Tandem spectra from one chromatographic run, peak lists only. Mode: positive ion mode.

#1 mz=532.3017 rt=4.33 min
70.026:20
109.070:10
116.040:11
127.056:19
141.999:100
147.090:9
155.055:33
183.127:11
217.115:16
229.137:81
284.122:10
355.250:11
367.140:9
529.304:13

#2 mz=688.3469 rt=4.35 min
116.040:11
183.127:61
184.129:8
211.124:52
212.127:7
229.136:7
250.044:7
268.056:32
326.196:18
335.139:100
336.142:23
363.136:54
364.139:13
460.193:12

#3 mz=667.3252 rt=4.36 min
185.049:3
213.046:5
264.097:99
265.101:18
292.094:100
293.097:21

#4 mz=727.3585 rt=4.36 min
116.039:7
183.126:36
184.131:4
211.125:43
212.126:5
229.135:9
307.070:10
326.196:22
327.198:4
374.152:100
375.157:25
402.148:38
403.151:10
499.204:8

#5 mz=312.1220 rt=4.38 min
140.022:4
167.036:63
168.039:8
181.053:4
185.049:100
186.052:13
194.050:3
195.034:8
213.046:24
214.050:2
248.101:15
266.113:46
267.116:5

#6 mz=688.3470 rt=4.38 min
116.040:11
183.127:58
184.130:8
211.124:59
212.127:8
229.136:9
250.044:6
268.057:31
326.195:20
335.140:100
336.143:23
363.136:61
364.138:16
460.193:12

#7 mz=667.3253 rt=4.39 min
185.048:4
213.046:5
229.137:2
264.098:100
265.101:18
292.094:100
293.097:20

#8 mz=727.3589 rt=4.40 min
116.040:8
183.127:30
211.124:38
212.129:8
229.135:7
307.072:11
326.196:20
327.200:7
374.152:100
375.156:29
402.148:45
403.150:10
499.204:7
500.206:4

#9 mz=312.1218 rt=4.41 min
140.022:4
167.036:60
168.040:7
181.053:4
185.048:100
186.051:12
194.050:4
195.034:8
213.046:27
214.049:3
248.101:16
249.105:2
266.113:52
267.117:7

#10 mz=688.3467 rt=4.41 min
116.039:15
183.127:69
184.129:8
211.124:46
212.127:9
229.137:14
268.057:29
326.195:14
335.140:100
336.143:19
363.135:56
364.139:17
460.191:10
579.277:6

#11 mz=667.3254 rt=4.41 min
70.026:5
185.049:3
213.047:5
229.135:8
245.108:3
263.125:2
264.097:100
265.100:19
266.104:3
292.094:93
293.098:22
295.152:7
360.183:2
473.270:7

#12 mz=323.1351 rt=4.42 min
130.973:8
223.028:4
228.947:6
246.969:4
251.108:41
252.112:6
323.134:100

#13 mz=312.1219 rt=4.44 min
140.020:3
148.985:4
167.036:58
168.038:6
181.054:4
185.049:100
186.051:11
195.033:8
213.046:24
214.050:4
248.101:21
250.111:3
266.113:46
267.118:6

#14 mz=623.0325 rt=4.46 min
289.929:8
331.943:14
351.950:9
393.963:25
413.970:14
415.966:15
455.982:21
457.977:7
475.990:23
477.984:41
540.004:100
541.006:10
558.014:37
623.031:86

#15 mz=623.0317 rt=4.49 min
289.930:8
331.943:12
351.950:10
393.962:27
413.970:15
415.965:13
455.982:20
457.977:7
475.990:23
477.984:40
540.003:100
541.005:9
558.015:33
623.031:82

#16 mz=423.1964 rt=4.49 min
130.973:4
148.985:3
167.036:8
185.049:23
186.052:2
195.035:4
212.064:2
213.046:18
214.049:3
224.063:2
262.119:2
280.130:100
281.133:24
308.127:6

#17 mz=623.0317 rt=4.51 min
289.928:7
331.943:13
351.951:10
393.963:25
413.971:14
415.966:14
455.982:21
457.979:8
475.990:25
477.985:41
540.004:100
541.007:9
558.014:32
623.032:87

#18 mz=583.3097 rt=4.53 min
70.026:3
116.040:19
183.127:12
211.124:9
326.195:8
437.188:100
438.190:25
439.194:3
459.222:5
487.216:12
488.217:4
489.129:4
515.213:12
516.213:4

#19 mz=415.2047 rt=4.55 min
91.020:4
107.053:13
117.039:3
119.055:100
120.058:12
133.037:3
135.053:14
136.056:3

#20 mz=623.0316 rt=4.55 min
289.929:8
331.943:12
351.951:9
393.963:22
413.971:14
415.967:15
455.982:18
457.979:7
475.989:23
477.985:40
540.004:100
541.004:10
558.014:33
623.032:85

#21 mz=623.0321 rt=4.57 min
289.930:8
331.942:12
351.951:10
393.963:21
413.971:12
415.965:14
455.982:18
457.977:6
475.989:22
477.985:38
540.004:100
541.007:8
558.014:32
623.031:83

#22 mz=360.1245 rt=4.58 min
167.035:54
168.039:7
169.053:5
185.048:100
186.051:11
195.033:5
213.045:30
214.049:4
223.054:4
296.104:6
297.110:3
314.116:41
315.120:7
360.124:3

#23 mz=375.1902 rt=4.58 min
154.990:5
179.030:6
195.062:3
211.059:19
212.063:3
302.120:8
319.124:11
343.162:57
344.165:17
345.160:5
358.186:96
359.190:28
360.187:7
375.190:100

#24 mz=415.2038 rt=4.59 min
91.020:3
107.053:12
117.038:2
119.055:100
120.059:9
133.036:3
135.052:14
148.985:3

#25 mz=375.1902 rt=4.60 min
130.973:5
148.984:4
154.990:4
179.029:7
195.062:5
211.060:15
302.122:9
319.124:11
343.162:60
344.165:16
358.187:95
359.190:28
360.187:5
375.190:100

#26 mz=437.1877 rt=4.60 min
110.038:2
120.051:2
130.973:2
183.125:3
211.123:3
229.135:3
303.108:5
375.186:3
397.173:59
398.175:16
415.184:11
416.185:4
435.264:6
437.187:100

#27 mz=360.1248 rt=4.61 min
130.973:6
140.020:4
148.986:5
167.035:56
168.040:6
169.049:6
185.049:100
186.052:15
195.035:8
213.047:33
214.049:6
223.054:7
314.117:44
315.120:8

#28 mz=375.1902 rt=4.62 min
154.990:5
179.030:9
195.063:6
211.059:22
212.062:4
302.121:9
319.125:13
343.162:67
344.165:23
345.165:4
358.186:100
359.190:33
360.186:6
375.190:99

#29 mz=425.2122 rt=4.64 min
130.972:13
148.985:14
167.036:15
185.048:45
195.033:8
212.061:25
213.046:39
214.048:6
248.102:13
262.117:7
266.113:89
267.116:22
280.130:100
281.133:22

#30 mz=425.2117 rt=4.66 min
130.973:27
148.986:26
166.998:9
167.036:16
185.048:47
186.053:6
195.035:9
212.062:13
213.046:31
214.049:6
266.113:84
267.117:18
280.130:100
281.134:22

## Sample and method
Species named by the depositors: Skin microbe isolates
Acquired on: impact HD
Preparation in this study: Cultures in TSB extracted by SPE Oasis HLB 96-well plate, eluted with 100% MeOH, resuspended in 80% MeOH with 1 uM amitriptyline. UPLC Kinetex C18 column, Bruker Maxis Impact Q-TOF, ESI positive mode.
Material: culture extract of skin isolate
Setting: human skin isolate
Medium: TSB
Extract: SPE HLB, 100% MeOH elution
Title: Human Skin Microbiome Isolates
Accession: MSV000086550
